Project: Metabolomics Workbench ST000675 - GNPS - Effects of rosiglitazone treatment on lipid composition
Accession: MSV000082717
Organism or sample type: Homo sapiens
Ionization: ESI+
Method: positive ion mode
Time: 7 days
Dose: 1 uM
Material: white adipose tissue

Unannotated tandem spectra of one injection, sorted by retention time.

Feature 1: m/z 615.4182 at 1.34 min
mz	Int. (%)
133.0839	5.4
309.2809	24.5
589.3865	100.0
597.9089	83.4

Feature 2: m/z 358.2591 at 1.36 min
mz	Int. (%)
135.0905	7.7
152.0615	4.7
229.0440	5.1
256.9641	9.3
309.2013	9.7
309.2181	8.3
313.1412	6.4
341.0888	100.0
358.2607	5.9

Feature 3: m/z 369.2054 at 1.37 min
mz	Int. (%)
119.0852	35.3
133.0641	6.0
202.1312	7.4
218.9025	1.9
369.2042	100.0

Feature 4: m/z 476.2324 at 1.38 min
mz	Int. (%)
319.0405	6.3
364.1790	6.7
431.1689	100.0
431.1892	28.5
441.2920	11.1
476.2358	61.7

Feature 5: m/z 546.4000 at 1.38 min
mz	Int. (%)
89.0626	2.3
100.1104	2.4
119.0838	2.6
165.0917	7.2
177.1192	17.1
184.0735	8.7
247.1991	3.8
291.2314	4.1
529.2732	16.6
529.3712	47.0
546.3951	100.0

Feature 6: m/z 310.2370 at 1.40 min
mz	Int. (%)
57.0409	8.3
107.0452	19.1
133.0670	4.2
181.0824	5.0
181.0910	28.7
237.1180	17.0
237.1392	11.3
265.1541	78.0
293.1756	100.0
293.1987	28.4

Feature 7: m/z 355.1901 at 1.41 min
mz	Int. (%)
159.1170	75.7
165.0708	34.1
229.0514	13.4
355.1855	100.0

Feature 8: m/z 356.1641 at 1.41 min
mz	Int. (%)
145.0994	3.1
189.1226	28.1
270.1047	16.5
270.1175	6.3
296.1117	6.6
325.1260	6.9
325.1438	22.4
356.1628	100.0

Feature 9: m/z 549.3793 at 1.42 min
mz	Int. (%)
309.2862	24.3
331.1739	10.6
341.1322	28.2
383.1335	11.4
427.1901	3.0
487.2305	16.0
489.1249	3.2
489.2451	6.4
531.8608	50.3
547.6280	3.4
549.3727	100.0

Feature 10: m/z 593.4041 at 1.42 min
mz	Int. (%)
69.0710	5.1
119.0902	9.2
133.0666	5.3
133.0843	7.9
261.1067	9.9
265.2532	5.0
279.1114	17.9
279.1282	19.2
309.2792	90.6
414.1991	14.0
415.2574	6.2
548.2578	17.4
548.2772	10.8
567.3730	100.0
575.8684	21.5
575.8917	52.7
576.3602	11.0
584.8708	18.5
584.8982	7.4
593.4089	80.7

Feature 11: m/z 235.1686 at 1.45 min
mz	Int. (%)
57.0769	7.9
107.0858	7.2
135.0855	6.1
179.1044	14.0
218.1018	7.7
220.1224	23.3
235.1723	100.0

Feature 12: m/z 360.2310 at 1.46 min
mz	Int. (%)
105.0329	24.4
163.0755	100.0
253.9218	8.6
343.0941	26.6
343.1090	16.6
343.1545	16.1
360.2332	88.0

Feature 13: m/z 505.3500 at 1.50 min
mz	Int. (%)
59.0589	14.8
81.0334	5.2
111.0393	6.1
113.0622	6.1
137.0588	13.5
227.1983	34.8
309.2714	35.6
309.2925	25.4
341.0757	5.3
364.2960	52.4
364.3079	11.0
422.2706	11.9
445.1891	10.2
445.2062	30.5
479.3150	50.6
479.3344	31.6
487.8334	100.0
505.3438	54.1

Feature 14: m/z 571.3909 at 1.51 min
mz	Int. (%)
89.0647	10.2
149.1354	9.9
177.1172	10.8
239.1456	8.4
309.2783	25.4
309.2980	14.3
437.1863	34.0
545.3625	86.6
545.3867	73.9
553.8818	100.0
554.3425	25.6
562.8704	19.3
571.3951	77.8

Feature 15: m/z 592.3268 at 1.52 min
mz	Int. (%)
119.0915	22.8
279.1201	2.6
547.2742	38.1
592.3328	100.0

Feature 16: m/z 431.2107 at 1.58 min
mz	Int. (%)
95.0251	5.1
103.1267	2.7
161.0672	4.5
189.0387	2.4
225.0462	11.9
274.0988	4.4
431.2141	100.0

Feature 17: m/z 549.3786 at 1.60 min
mz	Int. (%)
195.1190	4.0
239.1694	8.8
309.2801	44.7
504.2444	57.5
523.3458	19.5
540.8569	13.2
549.3761	100.0

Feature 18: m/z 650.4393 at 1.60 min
mz	Int. (%)
133.0842	6.4
199.0978	5.9
309.2649	4.9
309.2984	14.7
633.4076	57.2
641.9203	22.9
650.4442	100.0

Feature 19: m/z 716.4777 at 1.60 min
mz	Int. (%)
89.0613	2.1
243.1232	14.1
309.2704	7.9
309.2839	5.9
699.4582	11.9
707.9572	24.0
716.4841	100.0

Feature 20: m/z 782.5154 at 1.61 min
mz	Int. (%)
89.0633	1.6
133.0810	1.9
133.0859	4.8
309.2783	25.2
606.0895	8.2
773.9904	17.9
774.0178	4.6
782.5093	100.0

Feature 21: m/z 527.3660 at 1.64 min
mz	Int. (%)
195.1198	8.3
309.2709	5.2
423.1376	12.3
445.1029	25.2
467.1727	100.0
501.3263	26.7
509.8415	6.7
518.8568	34.0
527.3712	62.8

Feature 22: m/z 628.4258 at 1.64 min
mz	Int. (%)
133.0886	32.0
309.2744	68.2
611.3824	10.3
611.4025	30.8
619.8998	20.7
619.9167	100.0

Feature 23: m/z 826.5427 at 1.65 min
mz	Int. (%)
89.0605	2.2
133.0854	1.5
243.1264	2.2
291.2713	1.6
309.2802	24.7
371.2062	1.4
463.2516	1.0
503.2961	4.6
809.5356	2.7
818.0172	22.4
826.5403	100.0

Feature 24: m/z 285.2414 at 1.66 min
mz	Int. (%)
88.1124	22.2
89.1108	5.6
119.0002	25.8
121.0150	57.7
142.0847	42.3
164.9978	15.2
183.9936	24.1
201.1265	8.4
203.0959	16.9
285.2379	100.0

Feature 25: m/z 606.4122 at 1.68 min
mz	Int. (%)
59.0717	2.1
74.0991	2.3
195.1221	7.5
309.2807	22.9
589.3897	28.8
597.9009	30.6
606.4047	100.0

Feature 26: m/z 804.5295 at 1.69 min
mz	Int. (%)
133.0844	3.9
309.2776	16.7
415.2606	4.6
787.4880	4.8
796.0118	4.8
796.0345	14.9
804.5235	100.0

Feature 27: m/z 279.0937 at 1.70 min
mz	Int. (%)
54.9874	3.8
98.9764	64.8
121.0327	16.7
128.0638	3.8
149.0235	54.4
158.9953	46.8
159.0326	21.0
171.0316	6.6
201.0446	51.4
205.0901	7.2
219.0172	15.0
219.0502	7.5
219.0888	34.9
279.0941	100.0

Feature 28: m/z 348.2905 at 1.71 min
mz	Int. (%)
88.1115	11.2
98.9871	55.3
113.0598	12.7
121.0432	4.4
174.9908	15.7
176.9923	31.7
235.1437	48.7
252.9920	50.5
254.9907	19.0
330.9933	90.3
331.0220	14.4
348.2873	100.0

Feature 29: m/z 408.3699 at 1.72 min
mz	Int. (%)
149.0221	62.4
195.1227	46.1
391.2814	32.6
408.3702	100.0

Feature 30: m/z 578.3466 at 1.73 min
mz	Int. (%)
119.0838	7.6
578.3475	100.0

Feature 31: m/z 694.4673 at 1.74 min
mz	Int. (%)
89.0640	3.1
309.2791	50.8
375.2016	4.3
579.5488	8.0
588.2875	8.1
588.3105	2.7
685.9502	37.8
694.4608	100.0

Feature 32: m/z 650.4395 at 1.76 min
mz	Int. (%)
133.0885	4.9
288.1845	3.7
309.2785	55.2
327.2076	8.8
467.1547	4.7
523.2147	3.7
563.4045	2.6
577.2677	2.6
633.2861	2.7
633.3110	5.4
633.3607	6.8
633.4064	9.5
633.4246	6.8
633.8972	6.8
641.9188	63.3
650.4348	100.0

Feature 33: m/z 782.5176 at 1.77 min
mz	Int. (%)
133.0894	3.1
309.2784	28.3
331.1819	2.1
463.2551	2.5
765.4675	2.2
765.4861	5.5
774.0048	39.5
774.5104	3.3
782.5211	100.0

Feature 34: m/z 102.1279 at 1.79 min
mz	Int. (%)
57.0721	2.8
58.0685	5.6
60.0480	66.1
60.0837	10.4
74.0970	5.6
102.1297	100.0

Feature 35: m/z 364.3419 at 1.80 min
mz	Int. (%)
130.9324	3.6
197.1450	2.2
251.0398	12.6
251.0475	18.9
279.1834	2.7
281.1773	8.0
304.2196	11.1
319.2336	8.5
329.2572	27.4
347.2005	11.8
347.2202	8.9
347.2807	3.0
364.3389	100.0

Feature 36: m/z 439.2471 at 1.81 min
mz	Int. (%)
119.0878	6.7
135.0809	18.6
159.1207	13.5
161.1257	8.7
177.1282	6.1
207.1043	17.6
305.1706	5.3
319.1931	57.2
379.2175	26.7
439.2464	100.0

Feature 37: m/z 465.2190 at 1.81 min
mz	Int. (%)
115.0568	16.8
131.0859	7.9
143.0860	4.2
165.0511	4.5
167.0608	4.5
197.0789	29.2
213.0484	20.3
220.1239	40.5
223.1447	69.3
235.1485	100.0
235.1599	24.0
237.1633	32.1
281.1069	58.2
331.1405	37.0
465.2160	37.4

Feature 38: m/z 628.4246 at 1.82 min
mz	Int. (%)
133.0900	3.2
177.1067	14.9
189.1619	11.6
309.2762	34.5
611.4179	48.6
619.9147	48.9
628.4274	100.0

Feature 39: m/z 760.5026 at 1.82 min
mz	Int. (%)
133.0843	2.0
221.1459	2.5
309.2783	32.8
532.3447	2.0
698.2712	4.5
743.4950	2.3
751.9064	4.7
751.9709	2.3
751.9877	7.0
752.0057	17.6
760.5056	100.0

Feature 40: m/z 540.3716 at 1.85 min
mz	Int. (%)
89.0630	3.1
121.1002	9.5
133.0845	12.5
309.2718	35.4
436.1877	36.2
523.3546	54.5
531.8611	63.2
540.3665	100.0

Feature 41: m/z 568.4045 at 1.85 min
mz	Int. (%)
184.0732	13.7
492.3428	6.8
510.3558	100.0
568.4072	12.4

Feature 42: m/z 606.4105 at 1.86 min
mz	Int. (%)
111.0424	4.3
133.0842	33.0
262.0809	9.9
309.2762	76.8
532.3420	7.1
546.2544	19.1
548.3229	14.4
589.3795	24.8
589.4001	7.4
597.8931	71.8
597.9121	52.5
606.4106	100.0

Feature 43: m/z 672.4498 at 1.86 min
mz	Int. (%)
133.0942	6.4
203.0206	2.0
309.2729	25.3
532.3287	9.6
655.4220	19.6
663.9366	39.4
672.4552	100.0

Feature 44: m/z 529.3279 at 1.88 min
mz	Int. (%)
104.1063	10.0
240.0988	2.5
327.2831	8.9
473.0996	3.6
473.1206	35.6
529.3280	100.0

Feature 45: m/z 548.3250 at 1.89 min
mz	Int. (%)
86.0968	4.7
104.1086	16.1
119.0847	35.0
133.0625	5.3
263.1219	14.8
307.1162	7.1
447.2027	6.4
489.2195	4.5
489.2453	60.1
492.2733	9.0
503.2439	9.1
531.2423	9.3
531.2761	100.0

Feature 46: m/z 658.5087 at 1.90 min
mz	Int. (%)
89.0546	1.9
104.1145	2.8
133.0847	5.5
451.2192	6.6
451.2411	4.4
459.2704	13.3
459.2997	4.4
532.3196	3.2
554.3010	6.5
554.3359	4.9
641.4763	13.0
658.5060	100.0

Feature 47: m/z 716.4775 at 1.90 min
mz	Int. (%)
309.2798	48.0
707.9596	61.1
716.4804	100.0

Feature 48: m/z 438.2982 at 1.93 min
mz	Int. (%)
84.0831	1.4
89.0617	2.0
133.0876	2.5
155.0089	1.3
177.1116	1.3
239.1468	12.6
266.2833	22.3
284.2909	9.8
319.1981	3.0
320.2119	1.2
351.1887	1.2
364.2635	4.7
377.9469	1.3
378.2300	1.1
379.2115	1.0
395.2462	1.0
395.2672	1.5
403.3256	1.3
420.2873	10.5
420.3150	1.4
421.3510	12.4
438.2972	100.0

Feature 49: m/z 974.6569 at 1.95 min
mz	Int. (%)
309.2781	11.9
957.6370	75.1
974.6628	100.0

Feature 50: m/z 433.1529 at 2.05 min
mz	Int. (%)
57.0755	1.2
147.0236	2.0
147.1160	4.5
159.0825	1.5
193.0421	2.1
205.0375	1.7
215.1448	2.7
223.0509	5.5
241.0692	1.4
243.1761	1.5
244.9985	3.9
271.2085	5.7
279.1169	6.7
321.0274	10.5
335.1751	8.8
377.0894	17.7
388.8483	0.9
433.1530	100.0

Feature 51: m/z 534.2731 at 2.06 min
mz	Int. (%)
244.9970	5.9
321.0296	7.2
377.0891	17.7
433.1521	100.0
489.2137	5.9
534.2739	59.1

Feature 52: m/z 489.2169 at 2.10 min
mz	Int. (%)
147.0241	12.0
175.0155	6.1
321.0302	37.0
377.0904	100.0
433.1526	49.9
489.2175	96.2

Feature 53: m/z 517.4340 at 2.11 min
mz	Int. (%)
59.0637	9.8
295.2007	14.6
345.2079	23.7
434.2452	26.6
457.1328	100.0
461.1672	9.1
499.3223	38.0

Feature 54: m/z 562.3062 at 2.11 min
mz	Int. (%)
74.0985	4.9
74.1083	2.6
119.0872	1.0
133.0608	1.0
309.2775	4.2
433.1415	3.7
502.0462	2.0
502.1253	2.0
518.1144	6.1
531.2657	6.2
531.2755	10.4
545.3512	4.2
553.8730	17.0
562.3083	100.0

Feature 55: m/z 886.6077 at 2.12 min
mz	Int. (%)
309.2786	18.6
869.5772	87.7
886.6022	100.0

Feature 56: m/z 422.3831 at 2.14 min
mz	Int. (%)
71.0933	3.4
113.1353	6.1
127.1173	3.7
149.0219	29.0
179.1051	6.9
195.1239	22.9
261.1515	4.0
299.0167	5.7
300.1016	5.7
315.0125	2.9
321.2126	2.9
326.0329	4.4
327.0321	7.4
327.0408	3.0
345.0475	6.1
362.2104	3.1
362.2265	3.1
377.3417	4.8
380.2501	6.4
405.2632	23.6
405.3216	4.9
422.3818	100.0

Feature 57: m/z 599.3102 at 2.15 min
mz	Int. (%)
69.0469	20.8
111.0947	6.8
119.0859	30.8
133.0676	9.9
307.1217	9.0
397.1985	33.3
477.1455	5.6
531.2734	73.9
582.2507	21.7
599.3021	100.0

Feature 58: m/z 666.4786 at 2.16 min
mz	Int. (%)
309.2813	27.7
631.4418	100.0
631.4725	5.1
649.4579	7.8
666.4743	99.6

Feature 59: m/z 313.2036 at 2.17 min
mz	Int. (%)
91.0562	83.6
149.0244	100.0
205.0855	29.4
295.1971	82.9

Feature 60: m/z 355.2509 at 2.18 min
mz	Int. (%)
295.1961	100.0
313.2043	7.0

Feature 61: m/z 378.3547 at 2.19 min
mz	Int. (%)
74.0962	2.9
151.0992	16.0
179.1093	6.0
236.1301	6.9
256.9615	10.7
267.0035	7.3
268.9709	5.5
277.1569	14.9
279.0925	23.6
284.9782	3.8
295.1779	19.8
295.2045	5.8
296.1958	9.6
297.0164	7.7
318.1454	6.0
318.1630	15.9
320.1891	4.0
333.3082	2.0
336.2017	4.1
337.2273	14.4
361.2126	17.0
378.3577	100.0

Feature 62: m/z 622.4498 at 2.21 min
mz	Int. (%)
89.0583	6.0
287.1513	9.2
309.2852	20.0
569.3995	6.8
587.4142	100.0
605.4396	8.8
622.4484	51.8

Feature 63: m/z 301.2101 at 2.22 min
mz	Int. (%)
180.9783	26.4
301.2119	100.0
